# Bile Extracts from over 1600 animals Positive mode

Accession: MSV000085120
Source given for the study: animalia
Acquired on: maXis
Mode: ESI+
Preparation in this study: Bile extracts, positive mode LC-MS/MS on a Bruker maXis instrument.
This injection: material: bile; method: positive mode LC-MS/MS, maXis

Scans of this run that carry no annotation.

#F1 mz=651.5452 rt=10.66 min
m/z: 158.960,254.942,265.268,337.092,339.105,343.220,648.496,649.534,651.548
height: 4.8,3.6,8.4,10.9,3.3,4.5,3.6,97.6,100.0

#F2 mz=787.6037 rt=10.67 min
m/z: 146.976,184.070,211.092,420.244,505.348,531.374,532.348,599.486,607.523,720.529,720.596,722.630,723.627,783.601,783.656,784.579,785.585,787.598
height: 11.8,60.8,24.0,11.3,14.4,17.4,9.4,9.3,9.9,8.4,15.9,43.5,22.1,8.7,12.1,9.0,26.8,100.0

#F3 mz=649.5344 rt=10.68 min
m/z: 135.006,172.025,172.980,200.961,206.056,226.950,264.273,265.271,292.188,331.310,336.234,337.107,453.331,454.291,646.524,647.499,649.535
height: 5.3,3.4,3.8,3.3,3.8,3.1,9.2,6.4,4.5,3.5,3.5,6.4,3.0,3.4,4.2,12.2,100.0

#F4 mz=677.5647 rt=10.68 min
m/z: 158.963,200.952,233.072,264.272,309.139,309.202,333.200,334.208,335.212,339.110,361.228,362.242,365.208,674.508,674.536,675.466,675.543,677.564
height: 3.9,8.0,5.2,4.1,6.2,4.3,11.8,5.3,5.5,4.0,6.5,5.2,3.9,4.5,4.9,6.7,20.6,100.0

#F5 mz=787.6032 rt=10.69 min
m/z: 146.983,184.073,211.095,226.952,421.271,505.328,505.354,531.361,577.516,720.597,722.512,722.616,723.627,783.552,783.610,784.597,785.573,787.596
height: 9.1,100.0,22.6,11.7,12.6,11.0,15.0,13.4,13.1,21.4,10.8,55.6,18.2,11.7,9.9,9.6,28.3,99.7

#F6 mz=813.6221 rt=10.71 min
m/z: 146.981,148.993,184.073,185.067,211.090,226.950,270.982,529.345,531.354,627.530,809.577,809.650,810.508,810.582,811.516,811.546,811.599,813.617
height: 11.3,3.8,100.0,9.4,7.3,4.7,4.3,4.3,6.0,4.6,5.0,4.8,3.9,7.1,5.1,5.3,4.0,48.0

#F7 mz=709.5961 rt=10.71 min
m/z: 128.150,226.953,233.074,339.198,401.258,415.244,425.259,429.295,473.417,485.046,643.467,643.518,644.467,706.533,706.568,707.516,707.595,709.594
height: 2.4,2.6,4.8,2.3,5.0,2.9,2.2,2.8,3.4,2.7,5.2,9.3,2.4,2.9,3.1,2.3,3.0,100.0

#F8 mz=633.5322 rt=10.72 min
m/z: 147.117,158.951,158.966,189.165,211.091,226.950,345.238,415.358,533.357,630.466,631.405,631.543,633.539
height: 6.1,7.4,15.7,5.3,6.1,80.5,7.1,5.2,6.2,8.1,5.0,6.8,100.0

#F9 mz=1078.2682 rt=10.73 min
m/z: 158.961,226.948,299.057,355.076,356.058,357.057,358.053,359.029,360.010,361.023,371.104,373.093,374.067,429.100,809.590,810.582,873.665,1078.260
height: 9.3,26.1,9.2,9.9,9.0,7.0,10.2,7.0,5.2,6.4,5.3,10.3,4.2,4.0,7.2,6.4,4.4,100.0

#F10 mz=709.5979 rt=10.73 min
m/z: 158.966,200.947,233.032,233.076,262.264,365.129,399.255,401.276,454.330,473.006,571.520,643.492,643.539,691.528,706.553,707.518,707.576,709.594
height: 2.1,3.2,2.3,5.3,2.2,2.3,3.4,3.1,2.3,2.0,2.3,2.5,3.0,2.0,2.9,3.2,4.1,100.0

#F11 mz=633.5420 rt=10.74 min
m/z: 158.937,158.964,200.947,226.912,226.954,233.059,233.083,257.228,264.239,269.144,362.914,479.491,517.408,631.508,633.546
height: 8.3,36.0,3.9,4.4,66.0,6.2,5.6,3.8,4.0,4.7,4.3,4.0,4.1,8.5,100.0

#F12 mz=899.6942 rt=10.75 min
m/z: 146.984,191.110,216.925,226.951,507.374,649.507,650.509,773.515,774.509,832.579,833.445,833.494,833.576,834.587,835.626,895.740,897.672,897.728
height: 87.2,33.4,23.7,29.0,25.7,78.1,24.3,51.8,50.2,100.0,22.8,21.5,56.2,27.2,33.8,35.0,49.1,24.3

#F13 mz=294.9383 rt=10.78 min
m/z: 110.067,114.140,115.964,117.960,131.090,133.950,133.976,135.970,143.081,158.965,159.817,165.159,176.970,179.066,225.110,254.294
height: 5.1,4.6,13.5,8.0,5.0,4.5,20.3,6.9,4.2,100.0,4.3,6.3,7.7,7.7,5.0,7.6

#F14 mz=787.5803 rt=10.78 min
m/z: 146.985,184.074,335.158,501.304,531.368,579.528,601.511,645.487,649.525,650.520,721.617,722.644,723.646,731.505,783.632,784.569,785.593,785.650
height: 14.6,100.0,7.0,7.4,8.6,9.3,7.9,9.7,8.9,7.1,12.8,13.4,8.6,7.9,10.0,9.6,28.9,14.6

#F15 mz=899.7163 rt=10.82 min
m/z: 631.471,649.526,650.516,767.445,773.418,773.515,774.497,832.571,833.519,833.581,834.597,895.708,896.684,896.730,897.643,897.703,897.782,899.715
height: 11.9,20.2,9.2,5.9,5.5,12.5,7.6,20.4,6.6,9.8,5.3,7.9,6.8,8.6,6.9,17.1,5.5,100.0

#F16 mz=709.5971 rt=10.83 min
m/z: 133.079,200.957,226.934,226.962,401.215,401.270,427.278,429.291,431.285,643.505,645.473,645.535,646.519,706.513,706.568,707.501,707.575,709.593
height: 2.0,3.0,2.5,1.8,2.3,5.7,2.1,2.6,2.0,2.0,3.5,13.1,1.8,2.1,1.9,2.5,5.0,100.0

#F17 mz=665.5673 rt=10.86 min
m/z: 158.964,226.956,256.965,261.118,284.133,311.293,331.181,337.105,338.122,350.257,528.455,631.472,662.548,663.452,663.564,665.573
height: 3.3,6.1,3.1,1.8,1.7,3.0,2.0,9.0,2.0,1.9,1.8,1.7,4.2,2.1,3.9,100.0

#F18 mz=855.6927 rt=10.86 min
m/z: 177.124,226.950,356.339,471.287,570.340,619.502,673.512,722.624,723.635,787.645,791.571,851.656,851.702,852.591,852.687,853.599,853.699,855.686
height: 3.7,8.4,3.6,3.7,5.7,5.8,3.7,4.3,3.8,3.8,4.5,4.0,9.3,4.5,8.1,4.2,6.8,100.0

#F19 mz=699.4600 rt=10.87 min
m/z: 158.955,190.099,226.953,233.074,234.084,361.225,362.935,375.242,387.263,629.437,631.350,631.467,632.450,632.489,633.467,696.577,697.575,697.653
height: 6.8,3.9,39.2,48.3,7.8,5.5,4.9,4.0,4.1,4.7,8.2,100.0,27.1,23.8,8.7,6.9,12.9,4.2

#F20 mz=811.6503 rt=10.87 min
m/z: 146.984,184.074,185.032,185.078,200.949,202.148,304.147,312.325,524.370,531.344,541.457,605.558,627.530,748.582,748.656,751.537,752.525,809.596
height: 14.6,100.0,3.8,11.2,2.9,2.7,2.8,3.0,4.4,4.3,6.2,4.3,6.4,3.3,3.6,4.6,3.8,9.8

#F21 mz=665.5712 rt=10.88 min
m/z: 135.001,158.963,214.088,226.951,267.106,269.129,270.136,311.298,337.106,338.109,392.882,483.293,662.640,663.476,663.508,663.549,665.569
height: 1.3,3.1,1.4,5.0,1.7,1.5,1.4,1.4,5.1,2.2,1.4,2.0,1.4,1.8,2.2,2.8,100.0

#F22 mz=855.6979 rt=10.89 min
m/z: 158.974,216.916,224.132,353.032,547.306,600.459,600.517,722.556,722.633,786.605,791.620,798.493,851.635,852.631,852.685,853.651,853.701,855.692
height: 3.6,4.8,3.7,3.8,3.6,3.7,4.1,4.0,3.8,5.1,4.2,4.1,8.0,7.8,11.1,11.7,15.1,100.0

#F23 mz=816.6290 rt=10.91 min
m/z: 120.987,184.076,207.139,211.092,226.949,418.249,419.257,633.497,748.494,748.639,749.581,749.644,750.644,751.659,812.644,813.617,813.679,814.619
height: 3.5,9.5,3.1,5.4,4.0,27.7,4.7,4.4,6.9,100.0,20.8,50.9,11.2,4.1,11.4,9.7,9.0,6.3

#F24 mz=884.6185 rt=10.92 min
m/z: 226.955,270.972,338.264,418.253,419.243,628.474,748.638,749.505,749.557,749.642,750.327,750.652,757.506,881.581,881.636,881.699,882.640,882.697
height: 5.3,5.5,3.8,10.2,4.0,7.8,100.0,6.7,13.5,36.9,3.8,12.9,4.5,5.9,10.8,10.4,9.5,11.6

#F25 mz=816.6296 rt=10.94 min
m/z: 146.018,146.981,184.064,185.079,186.076,226.937,418.149,418.181,418.252,419.250,748.494,748.641,749.555,749.640,750.643,812.657,813.661,814.618
height: 8.2,5.6,5.0,5.1,4.6,4.2,4.0,4.1,20.1,7.0,4.8,100.0,8.9,52.3,10.8,11.5,13.7,8.3

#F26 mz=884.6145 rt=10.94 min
m/z: 234.157,418.261,541.438,613.519,681.589,748.350,748.409,748.473,748.640,749.643,750.561,750.645,751.639,757.526,816.646,881.455,881.667,882.678
height: 3.7,4.6,3.4,4.2,3.4,5.5,4.5,4.4,100.0,62.6,4.5,19.2,4.0,4.1,5.5,3.7,13.5,17.7

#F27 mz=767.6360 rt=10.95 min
m/z: 164.004,184.075,226.952,233.072,362.934,401.233,430.922,631.452,631.509,632.471,727.437,764.087,764.177,765.167,765.536,765.600,766.068,767.632
height: 11.7,19.7,11.9,6.7,4.6,5.7,4.4,15.4,6.4,9.2,5.4,9.2,30.8,46.7,6.1,6.2,4.6,100.0

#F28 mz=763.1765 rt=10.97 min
m/z: 167.047,168.057,184.073,185.079,225.045,233.072,239.094,299.060,300.064,301.059,360.026,361.009,416.021,417.019,692.617,693.587,761.592,763.171
height: 5.9,10.8,32.3,8.7,6.6,6.0,12.0,19.4,9.2,12.1,8.4,6.5,5.8,8.0,9.5,5.3,9.8,100.0

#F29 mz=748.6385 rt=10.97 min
m/z: 120.967,167.147,218.892,224.139,226.946,333.195,351.215,463.306,611.509,678.608,711.395,745.548,745.634,746.528,748.641
height: 7.8,5.3,5.1,5.1,6.3,5.1,6.2,7.2,8.9,6.6,6.5,10.5,10.5,5.9,100.0

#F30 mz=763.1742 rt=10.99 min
m/z: 167.057,184.074,225.035,239.091,299.062,300.065,301.050,302.060,351.244,356.073,361.026,417.038,692.602,759.599,759.629,761.554,761.622,763.174
height: 15.9,32.3,6.5,11.1,20.4,15.6,9.2,7.0,6.3,7.9,9.1,8.7,7.1,6.7,7.1,11.1,10.8,100.0

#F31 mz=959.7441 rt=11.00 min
m/z: 158.969,193.130,226.954,294.949,335.002,335.214,629.445,631.482,703.520,894.698,895.615,927.597,927.724,956.728,957.667,957.716,957.770,959.751
height: 9.7,4.8,23.6,6.8,5.1,12.6,12.8,4.6,14.3,10.7,5.0,6.4,10.5,12.4,6.4,5.8,13.8,100.0

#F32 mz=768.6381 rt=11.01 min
m/z: 95.092,176.066,184.052,184.078,226.952,631.466,633.507,704.568,704.630,727.443,727.489,764.999,765.180,765.512,766.103,766.187,766.623,768.637
height: 7.4,6.8,10.3,19.6,35.3,21.5,7.3,6.8,6.6,11.5,8.6,7.4,39.2,7.9,16.8,53.7,9.1,100.0

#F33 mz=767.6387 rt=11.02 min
m/z: 158.955,184.072,226.950,233.075,294.940,380.190,401.218,447.274,631.467,764.181,764.631,765.034,765.175,765.471,765.509,765.552,765.594,767.637
height: 4.5,18.3,13.3,6.4,6.4,3.3,7.8,3.2,9.5,16.8,3.6,4.4,31.2,3.5,3.3,3.2,5.9,100.0

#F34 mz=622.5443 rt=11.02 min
m/z: 134.995,225.111,226.958,257.178,311.263,338.334,354.912,415.980,475.992,477.993,539.925,540.011,556.248,619.322,619.526,620.508,620.583,622.544
height: 6.8,4.6,6.9,5.2,5.0,5.5,5.0,5.0,7.3,4.8,4.6,12.8,5.3,4.8,6.2,5.8,7.0,100.0

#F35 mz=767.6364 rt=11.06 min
m/z: 158.964,184.042,184.073,226.953,233.069,263.134,293.150,362.935,391.285,401.207,632.478,763.579,764.181,764.599,765.172,765.547,765.613,767.638
height: 6.4,4.0,11.5,13.9,2.6,3.9,2.4,2.8,2.6,2.8,4.8,2.6,5.0,3.3,16.0,2.6,8.9,100.0

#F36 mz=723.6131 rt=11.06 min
m/z: 116.070,226.957,247.088,285.122,322.190,327.144,337.082,343.198,500.703,685.293,685.411,686.432,720.562,721.474,721.524,721.579,721.640,723.606
height: 3.1,6.5,3.6,2.8,4.3,2.8,3.9,4.5,3.1,4.5,10.9,3.7,4.1,2.9,5.2,6.5,3.0,100.0

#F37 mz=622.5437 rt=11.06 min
m/z: 216.924,221.939,225.097,226.953,250.968,291.939,413.949,415.978,455.971,475.996,477.994,523.532,540.004,558.009,619.536,620.353,620.536,622.548
height: 8.7,4.5,4.2,11.7,4.4,4.9,5.7,7.8,4.9,8.4,9.9,4.3,9.9,10.6,5.0,4.8,10.3,100.0

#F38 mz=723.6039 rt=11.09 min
m/z: 121.103,315.008,357.172,357.199,656.584,685.428,686.387,686.433,720.592,721.619,723.608
height: 2.0,2.0,2.0,2.2,3.2,11.9,2.7,4.4,2.7,5.5,100.0

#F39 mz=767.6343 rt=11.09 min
m/z: 184.074,221.042,226.949,227.947,362.921,429.257,457.277,485.321,486.318,631.441,703.540,709.512,764.190,765.135,765.615,765.731,767.634
height: 24.5,3.6,18.4,4.4,6.1,3.5,5.0,4.6,3.5,5.4,3.6,3.7,8.6,7.6,15.6,3.5,100.0

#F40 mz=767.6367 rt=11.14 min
m/z: 184.069,226.950,233.080,294.948,327.218,349.122,362.920,395.234,399.217,402.229,430.906,631.445,633.539,765.180,765.438,765.536,765.614,767.637
height: 17.2,33.1,9.5,8.3,5.2,5.4,7.0,5.5,8.3,6.5,7.4,6.6,7.2,15.5,7.2,13.6,100.0,85.0

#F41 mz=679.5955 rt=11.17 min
m/z: 135.009,167.055,204.971,270.982,337.927,365.135,611.515,677.425,677.466,677.540,677.592,679.593
height: 5.2,4.5,5.2,5.0,3.9,5.3,4.0,3.9,5.3,3.9,5.0,100.0

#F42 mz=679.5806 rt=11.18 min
m/z: 123.113,135.008,264.256,270.983,337.092,338.109,365.133,647.489,676.591,677.566,679.585
height: 2.5,4.9,3.6,4.5,2.9,2.7,3.0,3.1,2.7,2.8,100.0

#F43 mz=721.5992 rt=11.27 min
m/z: 160.100,226.952,314.283,495.246,685.362,719.593,719.643,721.602
height: 5.8,5.2,5.2,5.2,6.0,7.1,13.9,100.0

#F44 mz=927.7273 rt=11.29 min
m/z: 158.964,226.947,251.133,335.217,336.228,337.236,351.249,615.436,615.497,629.449,629.489,671.466,788.577,859.679,923.774,924.746,925.721,927.733
height: 8.2,8.1,4.3,22.5,4.6,4.8,4.5,6.7,6.4,5.8,11.3,5.5,6.1,6.7,4.8,7.0,8.4,100.0

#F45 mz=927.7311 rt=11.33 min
m/z: 106.950,139.155,226.949,227.939,333.207,335.219,336.227,610.441,615.490,616.494,629.461,630.483,671.481,672.465,790.577,925.657,925.743,927.722
height: 2.4,2.4,3.8,2.4,2.4,22.7,4.6,2.4,4.9,2.4,4.3,7.8,15.1,4.0,3.4,2.4,2.6,100.0

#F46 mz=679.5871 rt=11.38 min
m/z: 135.008,156.992,167.034,197.049,200.972,226.936,280.150,367.051,677.490,677.568,679.583
height: 4.1,4.3,4.6,5.3,4.0,5.0,4.3,4.3,9.8,47.1,100.0

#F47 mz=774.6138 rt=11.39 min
m/z: 155.099,184.087,225.103,226.945,359.152,362.242,437.201,704.548,704.604,705.577,706.469,706.637,707.411,707.445,707.531,707.642,708.637,771.606
height: 5.4,7.1,7.2,17.9,5.4,5.8,9.5,6.8,6.3,7.0,6.3,100.0,7.1,6.3,5.7,25.6,12.5,12.3

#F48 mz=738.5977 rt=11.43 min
m/z: 164.011,184.077,413.266,670.603,671.503,671.618,672.563,672.614,674.597,735.585,736.597,736.639
height: 3.6,7.2,7.0,100.0,6.3,42.6,5.2,16.9,7.8,8.8,3.6,5.1

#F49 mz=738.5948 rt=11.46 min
m/z: 158.961,170.999,226.927,226.952,289.057,306.195,670.486,670.611,671.480,671.519,671.601,672.561,672.618,674.556,735.493,735.586,736.638
height: 3.9,4.2,4.2,5.3,4.3,4.2,9.2,100.0,5.5,10.2,43.8,6.7,8.1,5.7,5.0,5.3,6.6

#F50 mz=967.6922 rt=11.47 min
m/z: 226.943,597.492,599.490,619.475,621.463,621.491,649.517,832.559,833.580,899.492,899.708,900.611,900.715,901.619,901.669,901.716,902.714,965.717
height: 16.3,10.8,11.5,21.5,9.3,9.4,12.2,14.6,9.5,9.3,100.0,12.9,59.8,9.0,17.2,38.6,10.6,10.1

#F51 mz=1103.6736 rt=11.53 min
m/z: 135.010,158.967,160.970,200.955,226.902,226.950,832.511,832.601,899.649,899.731,900.645,900.683,900.727,901.748
height: 3.9,35.9,3.6,3.6,7.9,100.0,3.5,7.8,5.2,12.2,5.2,4.7,4.0,5.4

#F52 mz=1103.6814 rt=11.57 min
m/z: 123.123,158.965,226.904,226.952,773.491,831.574,832.565,834.603,899.643,899.742,900.767
height: 4.6,47.1,13.8,100.0,6.1,4.9,7.9,4.0,7.2,6.6,5.0

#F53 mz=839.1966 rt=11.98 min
m/z: 158.968,226.950,227.047,227.951,270.977,287.995,299.057,362.925,375.171,432.087,654.592,706.598,754.568,773.643,837.201,837.544,837.684,839.206
height: 12.5,54.5,4.9,6.9,4.1,4.1,5.4,14.4,6.5,4.3,4.5,4.3,4.5,5.8,100.0,4.4,12.3,89.6

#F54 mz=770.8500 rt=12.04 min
m/z: 158.965,164.002,184.075,226.951,227.958,228.969,294.910,294.941,362.917,363.934,375.172,429.341,430.918,432.912,487.359,706.582,706.627,768.602
height: 25.9,4.7,10.2,100.0,4.8,4.3,3.8,9.7,14.8,4.4,6.3,4.5,9.2,4.3,5.5,5.4,4.5,4.0

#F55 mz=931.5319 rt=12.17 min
m/z: 158.961,200.950,226.953,268.983,283.020,284.026,286.992,287.992,305.002,326.064,349.216,625.285,647.255,648.265,651.548,927.715,929.709,931.544
height: 3.5,2.3,6.5,3.6,11.1,2.4,100.0,10.5,10.1,5.0,2.7,2.3,2.5,2.6,2.6,2.4,2.4,42.6

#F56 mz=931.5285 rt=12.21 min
m/z: 158.963,200.956,226.950,268.980,283.019,286.821,286.890,286.990,287.990,304.999,326.058,362.927,485.200,498.908,627.518,647.263,913.518,931.533
height: 3.6,2.0,20.4,3.2,4.2,2.0,2.1,100.0,12.2,14.0,2.6,2.4,2.8,2.5,2.3,1.8,1.9,45.0

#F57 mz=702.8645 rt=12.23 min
m/z: 158.965,184.079,226.950,227.953,228.943,294.938,362.924,430.909,498.895,566.880
height: 11.0,1.1,100.0,3.8,1.3,5.2,23.7,13.5,2.3,1.1

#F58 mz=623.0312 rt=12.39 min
m/z: 290.922,291.930,329.952,331.953,351.957,353.963,393.969,413.974,415.968,455.990,476.000,477.989,478.991,539.918,540.007,541.007,558.015,623.032
height: 7.5,8.0,7.0,14.9,8.8,7.3,22.6,15.0,10.9,24.1,21.5,47.8,9.7,9.0,93.4,19.2,29.7,100.0

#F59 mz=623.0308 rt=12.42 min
m/z: 290.926,329.961,331.951,333.952,351.957,353.952,393.966,413.979,415.973,455.986,457.990,475.999,477.990,540.008,541.008,558.011,559.019,623.030
height: 5.1,5.5,11.5,5.0,11.2,7.6,18.4,11.9,14.2,16.2,5.2,18.8,38.7,100.0,8.6,26.0,5.5,76.2

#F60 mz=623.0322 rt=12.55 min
m/z: 289.941,331.955,351.959,352.942,353.956,393.972,395.966,413.977,415.969,455.986,457.979,475.992,477.989,478.986,540.006,541.008,558.017,623.032
height: 6.2,13.3,10.3,5.2,5.4,25.6,6.2,16.2,19.4,24.6,7.4,25.9,42.0,7.7,100.0,16.3,34.1,95.6

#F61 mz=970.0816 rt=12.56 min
m/z: 348.957,349.053,350.066,350.845,361.028,367.081,411.311,527.408,622.008,643.968,644.023,645.015,712.049,721.933,797.380,869.165
height: 5.9,100.0,29.9,6.6,6.0,9.9,5.4,6.2,5.6,11.4,38.1,7.2,6.6,6.1,5.9,6.4

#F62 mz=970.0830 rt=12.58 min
m/z: 150.943,349.059,350.065,367.054,622.033,644.012,644.993,789.284,801.479,803.647,922.340
height: 5.0,100.0,17.2,5.2,5.2,32.9,6.3,4.9,4.9,6.0,5.4

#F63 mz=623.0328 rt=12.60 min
m/z: 289.942,290.930,331.948,333.949,351.956,373.963,393.969,413.975,415.973,455.987,457.989,475.993,477.988,478.982,540.004,541.006,558.016,623.032
height: 8.2,5.5,11.8,6.2,8.4,7.3,25.2,11.0,15.3,23.6,8.5,25.9,40.8,6.5,100.0,15.6,33.5,88.0

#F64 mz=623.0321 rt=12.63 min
m/z: 289.941,290.924,291.939,309.953,329.959,331.953,351.960,393.969,413.979,415.969,455.985,475.995,477.989,478.980,540.007,541.010,558.015,623.031
height: 6.9,7.4,6.4,6.0,6.9,15.2,8.0,23.2,19.1,17.6,19.3,24.1,42.6,6.4,100.0,12.7,31.9,78.8

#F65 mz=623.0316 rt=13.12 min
m/z: 289.944,290.926,331.955,333.950,351.962,353.957,393.969,413.975,415.972,455.987,457.985,475.995,477.992,478.987,540.004,541.010,558.017,623.031
height: 7.1,6.0,11.2,5.8,8.8,5.8,25.4,15.8,15.8,25.1,8.2,23.2,44.7,5.5,100.0,11.8,36.8,94.1

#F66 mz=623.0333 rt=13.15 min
m/z: 289.944,291.939,331.952,351.961,352.949,353.956,373.967,393.968,413.977,415.972,455.986,457.982,475.993,477.990,540.006,541.010,558.016,623.033
height: 6.5,5.5,11.9,12.3,4.8,5.2,5.2,24.5,14.1,16.8,20.4,6.8,23.3,40.4,100.0,12.4,35.0,89.5

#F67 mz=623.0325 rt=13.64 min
m/z: 269.936,289.943,290.928,331.954,351.958,352.943,373.965,393.971,413.975,415.972,455.988,457.983,475.995,477.987,540.005,541.008,558.015,623.033
height: 4.5,10.3,5.2,10.2,10.3,4.6,5.0,19.5,17.8,12.1,21.0,6.8,23.8,38.5,100.0,12.1,32.3,86.4

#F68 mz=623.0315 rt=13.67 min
m/z: 287.949,289.944,331.953,351.958,373.964,393.970,395.966,413.977,415.973,455.988,457.983,475.993,477.987,478.991,540.006,541.007,558.017,623.031
height: 6.3,8.2,16.2,10.9,5.9,27.4,5.4,16.2,15.7,25.5,7.3,24.2,41.3,6.0,98.8,13.4,39.7,100.0
